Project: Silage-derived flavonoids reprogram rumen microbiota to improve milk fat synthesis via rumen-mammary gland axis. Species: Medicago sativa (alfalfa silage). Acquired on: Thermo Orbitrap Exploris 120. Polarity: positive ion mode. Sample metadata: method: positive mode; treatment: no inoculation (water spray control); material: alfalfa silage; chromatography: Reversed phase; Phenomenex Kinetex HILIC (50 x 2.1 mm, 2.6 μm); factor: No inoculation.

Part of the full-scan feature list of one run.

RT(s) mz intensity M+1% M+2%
203 231.1353 1.5e6 - -
203 493.2546 1.3e6 42 -
203 378.2635 4.8e6 21 -
203 787.1712 2.1e6 36 -
203 355.1732 1.5e6 - -
203 328.2204 1.2e6 - -
204 1091.5630 3.3e6 64 23
204 661.2864 1.8e6 41 -
204 233.1745 3.0e6 - -
204 179.1428 2.4e6 - -
204 233.1170 2.1e6 - -
204 378.1945 1.7e6 - -
204 405.2384 1.7e6 - -
204 378.3213 1.4e6 - -
205 442.3163 6.8e6 25 -
205 379.2453 5.1e6 22 -
205 799.1713 3.4e6 46 16
205 333.0604 2.5e6 - -
205 440.3004 2.3e6 - -
205 380.2098 1.8e6 - -
205 614.2862 8.4e6 40 8
205 253.1414 6.3e6 14 -
205 297.1672 4.6e6 15 -
205 394.2567 4.5e6 21 -
205 103.0864 2.7e6 - -
205 371.1487 2.6e6 25 -
205 247.1690 2.2e6 - -
205 76.0392 1.9e6 - -
205 336.2532 1.6e6 - -
205 74.0599 1.5e6 - -
205 145.1334 1.2e6 - -
205 270.1700 1.2e6 - -
206 323.1830 7.4e6 16 -
206 275.2003 7.2e6 - -
206 287.0913 6.7e6 20 -
206 945.5052 6.2e6 51 16
206 265.0835 4.2e6 - -
206 310.2093 3.8e6 - -
206 385.1985 3.7e6 24 -
206 406.2445 2.9e6 - -
206 372.2743 2.0e6 - -
206 423.1624 1.3e6 - -
206 209.1172 4.2e6 17 -
206 269.1361 4.0e6 - -
206 269.1745 3.7e6 - -
206 173.1322 2.9e6 - -
206 109.0646 2.7e6 - -
206 476.3011 2.5e6 31 -
206 967.4872 2.2e6 53 -
206 490.3173 2.1e6 32 -
206 135.1167 6.5e6 10 -
206 237.0756 4.6e6 - -
206 109.1010 3.6e6 - -
206 606.2574 3.2e6 37 -
206 303.2164 2.3e6 - -
206 976.4197 2.1e6 59 -
206 343.2228 1.7e6 - -
206 403.3167 1.3e6 - -
206 713.1711 1.2e6 - -
207 119.0854 3.8e6 - -
207 421.3311 1.8e6 - -
207 292.1767 1.2e6 - -
207 293.1358 9.5e6 15 -
207 303.0498 5.9e6 15 -
207 249.1460 4.4e6 17 -
207 327.1779 2.3e6 - -
207 288.1802 2.0e6 - -
207 309.1097 1.7e6 - -
207 271.1538 1.4e6 - -
207 133.1010 6.7e6 10 -
207 137.0959 4.0e6 - -
207 394.2443 3.6e6 - -
207 350.1999 3.2e6 - -
207 398.2690 3.0e6 - -
207 267.1567 2.5e6 - -
207 362.2324 2.3e6 26 -
207 244.2269 2.2e6 - -
207 228.2320 1.9e6 - -
207 305.2321 1.8e6 - -
207 769.1604 1.8e6 46 -
208 327.2161 8.7e6 - -
208 291.1201 5.2e6 - -
208 478.2654 1.7e6 - -
208 116.0705 6.4e6 - -
208 237.1483 4.5e6 18 -
208 328.2131 3.0e6 - -
208 1105.5784 2.5e6 57 24
208 277.1409 1.7e6 - -
208 285.1673 1.2e6 - -
209 527.1547 9.3e6 30 5
209 345.2269 4.2e6 - -
209 361.0916 3.3e6 - -
209 444.2597 3.0e6 - -
209 448.2359 2.3e6 21 -
209 491.2752 1.5e6 - -
209 420.2237 1.2e6 - -
209 293.1722 5.8e6 14 -
209 354.2635 5.6e6 23 -
209 466.2641 4.6e6 24 -
209 329.1017 2.2e6 - -
209 392.2285 2.1e6 - -
209 329.0655 1.6e6 - -
209 293.1508 1.4e6 - -
209 471.2199 5.6e6 24 -
209 272.1853 4.9e6 - -
209 959.5243 3.2e6 62 22
209 797.4308 2.5e6 - -
209 245.0920 1.4e6 - -
209 814.4591 1.3e6 - -
209 487.1940 1.2e6 - -
210 285.2059 3.5e6 19 -
210 267.1953 3.3e6 20 -
210 353.1571 3.0e6 - -
210 81.0698 2.8e6 - -
210 265.1796 2.6e6 - -
210 444.3319 2.3e6 33 -
210 471.3463 1.9e6 33 -
210 414.2847 1.8e6 - -
210 376.1786 1.3e6 - -
210 779.4202 1.3e6 - -
210 479.2614 8.7e6 26 -
210 193.1221 8.2e6 15 -
210 246.1698 6.5e6 - -
210 175.1115 4.4e6 - -
210 819.4133 4.1e6 48 -
210 311.1827 4.0e6 14 -
210 315.0476 3.9e6 - -
210 360.2378 3.2e6 - -
210 435.2280 2.7e6 27 -
210 165.1272 2.1e6 - -
210 366.1974 2.0e6 - -
211 350.2899 2.1e6 - -
211 147.1166 1.5e6 - -
211 798.4341 1.3e6 - -
211 277.2006 2.6e6 - -
211 325.1991 7.4e6 - -
211 297.1306 5.2e6 14 -
211 300.1590 3.2e6 - -
211 549.1364 2.4e6 - -
211 313.1053 1.4e6 - -
211 981.4615 1.3e6 - -
211 438.3211 1.3e6 - -
212 396.2169 7.4e6 35 -
212 430.2953 3.8e6 29 -
212 269.2110 3.5e6 - -
212 287.2216 3.0e6 - -
212 241.1797 2.7e6 - -
212 384.2379 2.5e6 - -
212 500.4055 2.2e6 32 -
212 259.1900 2.1e6 - -
212 355.1529 2.0e6 - -
212 482.3474 1.7e6 36 -
212 381.1674 1.6e6 - -
212 344.2218 1.6e6 - -
212 315.1583 1.5e6 - -
212 522.3867 1.5e6 - -
212 281.1356 1.3e6 - -
212 478.3164 1.2e6 - -
212 293.1359 8.9e6 18 -
212 458.2743 3.0e6 32 -
212 408.2362 2.4e6 - -
212 683.1645 1.6e6 37 -
213 363.3104 5.2e6 23 -
213 256.1904 2.8e6 - -
213 364.2340 2.3e6 - -
213 274.2010 2.3e6 - -
213 345.2996 2.1e6 - -
213 381.1881 1.9e6 - -
213 555.2049 1.5e6 - -
213 231.1353 1.4e6 - -
213 957.5383 1.4e6 57 -
213 235.1326 1.4e6 - -
213 398.2536 1.3e6 - -
213 339.1778 3.8e6 - -
213 432.2411 3.6e6 22 -
213 462.2695 3.6e6 22 -
213 309.2787 3.5e6 20 -
213 273.0755 2.5e6 - -
213 424.2693 1.5e6 - -
213 401.2662 1.4e6 - -
213 376.2332 1.4e6 - -
213 315.0860 4.9e6 18 -
213 396.2722 4.7e6 20 -
213 291.2677 3.9e6 24 -
213 327.2893 3.4e6 28 -
213 260.2582 2.8e6 - -
213 356.2792 2.2e6 - -
213 298.1437 1.9e6 - -
213 338.2682 1.8e6 - -
214 239.2003 7.1e6 16 -
214 143.1064 3.2e6 - -
214 274.2373 2.2e6 - -
214 269.1361 2.0e6 - -
214 647.2716 1.8e6 49 -
214 135.1166 1.3e6 - -
214 203.1792 1.0e7 17 -
214 295.1667 5.2e6 19 -
214 325.2735 4.3e6 24 -
214 915.4576 2.3e6 44 -
215 307.2629 8.9e6 22 -
215 291.1201 8.8e6 14 -
215 289.2525 3.9e6 23 -
215 233.1169 2.0e6 - -
215 249.1848 2.0e6 - -
215 290.2116 1.4e6 - -
215 205.1220 1.3e6 - -
215 307.0942 1.2e6 - -
215 361.2946 4.3e6 23 -
215 805.4337 3.2e6 50 -
215 399.2506 2.7e6 24 -
215 368.2410 2.5e6 - -
215 341.2680 2.2e6 - -
215 629.2953 2.1e6 28 -
215 294.2423 1.9e6 - -
215 302.1956 1.7e6 - -
215 476.3376 1.7e6 24 -
215 285.0757 1.6e6 - -
215 409.2195 1.6e6 - -
215 451.1939 1.6e6 - -
215 326.2035 1.5e6 - -
215 227.1639 1.4e6 - -
215 279.1566 9.2e6 15 -
215 323.2578 5.1e6 21 -
215 413.2506 4.4e6 22 -
215 352.2455 4.3e6 18 -
215 397.2349 1.9e6 - -
215 404.2289 1.9e6 - -
215 286.0455 1.5e6 - -
215 422.2524 1.5e6 - -
215 324.1762 1.4e6 - -
215 212.1643 1.4e6 - -
216 269.1724 5.1e6 14 -
216 456.3322 1.6e6 35 -
216 333.1332 1.5e6 - -
216 197.1169 1.5e6 - -
216 247.1902 1.3e6 - -
216 342.2272 4.1e6 21 -
216 229.1796 3.1e6 - -
216 363.2059 2.4e6 - -
216 266.1383 2.0e6 - -
216 519.3070 2.0e6 30 -
216 975.5161 1.2e6 58 -
217 317.0653 8.4e6 18 -
217 538.2282 5.9e6 27 -
217 343.2841 3.4e6 22 -
217 323.2196 3.1e6 - -
217 179.1427 1.5e6 - -
217 989.4941 1.5e6 74 -
217 283.1518 1.2e6 - -
217 543.1834 5.7e6 29 -
217 392.2286 2.3e6 - -
217 392.2794 1.9e6 - -
217 559.1576 1.4e6 - -
217 297.1670 8.6e6 15 -
217 364.2148 6.0e6 20 -
217 293.1723 2.6e6 - -
217 257.1739 1.5e6 - -
217 297.1308 1.4e6 - -
217 275.1858 1.4e6 - -
217 288.2169 1.4e6 - -
218 237.1846 6.4e6 19 -
218 843.4367 3.1e6 42 -
218 366.2247 1.9e6 - -
218 377.2299 1.8e6 - -
218 829.4571 1.6e6 53 -
218 426.2846 1.4e6 - -
218 235.2055 1.4e6 - -
218 219.1741 1.0e7 16 -
218 305.2471 8.4e6 20 -
218 293.1511 7.5e6 16 43
218 83.0854 4.8e6 - -
218 301.1064 3.6e6 18 -
218 201.1635 2.9e6 - -
218 379.2236 2.5e6 20 -
218 167.1427 1.8e6 - -
218 339.2147 2.1e6 - -
219 233.1528 2.2e6 - -
219 865.4187 1.5e6 61 -
219 623.1392 1.3e6 - -
219 330.2636 6.2e6 23 -
219 350.2018 4.5e6 - -
219 381.2248 4.5e6 16 -
219 365.1722 4.0e6 20 -
219 364.2091 3.8e6 - -
219 390.2494 3.8e6 - -
219 337.1985 2.8e6 - -
219 103.0864 2.3e6 - -
219 345.0965 2.3e6 - -
219 411.2353 2.2e6 - -
219 424.2844 1.9e6 - -
219 320.1250 1.4e6 - -
219 313.1989 1.3e6 - -
220 314.2687 9.3e6 21 -
220 324.1957 9.0e6 - -
220 430.2255 7.4e6 18 -
220 281.1721 6.4e6 17 -
220 350.2302 4.7e6 - -
220 424.2118 4.4e6 39 -
220 249.1096 2.8e6 - -
220 390.2639 1.6e6 37 -
220 515.3120 1.4e6 38 -
220 363.1563 1.2e6 - -
220 313.0704 1.0e7 21 -
220 203.1040 7.9e6 13 -
220 269.0446 1.3e6 - -
220 375.2192 1.2e6 - -
220 348.2746 6.2e6 24 -
220 414.2308 2.9e6 25 -
220 819.4505 2.5e6 38 -
220 384.1773 1.9e6 30 -
220 325.2355 1.6e6 - -
220 425.2508 1.3e6 - -
221 175.1478 3.7e6 19 -
221 344.1853 2.6e6 24 -
221 204.1381 1.4e6 - -
221 358.2222 1.3e6 - -
221 216.1008 2.7e6 - -
221 951.4502 1.8e6 49 -
221 797.4682 1.7e6 - -
221 434.0902 1.4e6 - -
221 292.2270 2.1e6 - -
221 946.4986 1.7e6 74 -
221 615.3886 1.3e6 - -
222 495.1285 2.6e6 33 -
222 450.3784 1.6e6 - -
222 651.4095 1.3e6 - -
222 257.0808 2.4e6 - -
222 315.0865 2.1e6 - -
222 470.3476 2.0e6 - -
222 633.3988 1.4e6 46 -
223 378.2497 5.4e6 - -
223 981.5020 4.2e6 48 20
223 405.1179 3.7e6 22 -
223 283.0597 3.1e6 - -
223 439.3568 2.3e6 - -
223 383.2418 1.9e6 - -
223 76.0392 1.8e6 - -
223 406.2949 1.5e6 - -
223 461.2585 1.4e6 - -
223 149.1323 1.4e6 - -
223 213.1483 5.8e6 13 -
223 353.2195 4.5e6 - -
223 328.2479 4.3e6 23 -
223 255.1954 2.9e6 - -
223 335.2580 2.4e6 - -
223 173.1169 1.8e6 - -
223 364.2538 1.7e6 - -
223 395.1465 1.3e6 - -
223 195.1377 8.5e6 15 -
223 355.1539 2.6e6 21 -
223 371.2409 2.2e6 - -
223 265.2159 2.1e6 - -
223 603.4257 1.8e6 - -
223 621.4356 1.6e6 - -
223 263.1254 1.5e6 - -
223 657.4568 1.3e6 - -
223 247.2052 1.3e6 - -
224 361.1643 9.2e6 22 -
224 82.0650 7.3e6 - -
224 244.2633 6.3e6 20 -
224 729.3817 2.7e6 55 -
224 144.1381 2.0e6 - -
224 371.1486 1.9e6 - -
224 155.1064 1.5e6 - -
224 317.1384 1.2e6 - -
224 269.0807 1.0e7 21 -
224 401.1568 9.9e6 25 -
224 379.1746 8.8e6 20 -
224 396.2013 8.1e6 24 -
224 417.1309 2.4e6 31 -
224 426.3210 2.2e6 - -
224 465.2093 2.1e6 30 -
224 343.1541 1.6e6 - -
224 276.2528 1.5e6 - -
224 558.4727 3.5e6 30 -
224 915.4579 1.6e6 - -
224 283.1514 1.3e6 - -
225 460.2548 5.0e6 - -
225 440.3005 2.5e6 29 -
225 348.2633 1.9e6 - -
225 460.3263 1.7e6 - -
225 995.4816 4.6e6 57 21
225 217.1585 3.7e6 19 -
225 199.1479 2.1e6 - -
225 376.2113 2.1e6 - -
225 414.2853 2.1e6 31 -
225 189.1637 2.0e6 - -
225 207.1741 1.9e6 - -
225 665.3887 1.9e6 34 -
225 316.2117 1.7e6 - -
225 383.1514 1.7e6 - -
225 647.3778 1.6e6 - -
226 372.2742 6.2e6 22 -
226 334.2950 4.1e6 20 -
226 263.1638 1.8e6 - -
226 266.1726 1.6e6 - -
226 811.4463 1.3e6 49 -
226 957.5048 4.1e6 56 -
226 455.3521 4.0e6 - -
226 465.1177 2.5e6 - -
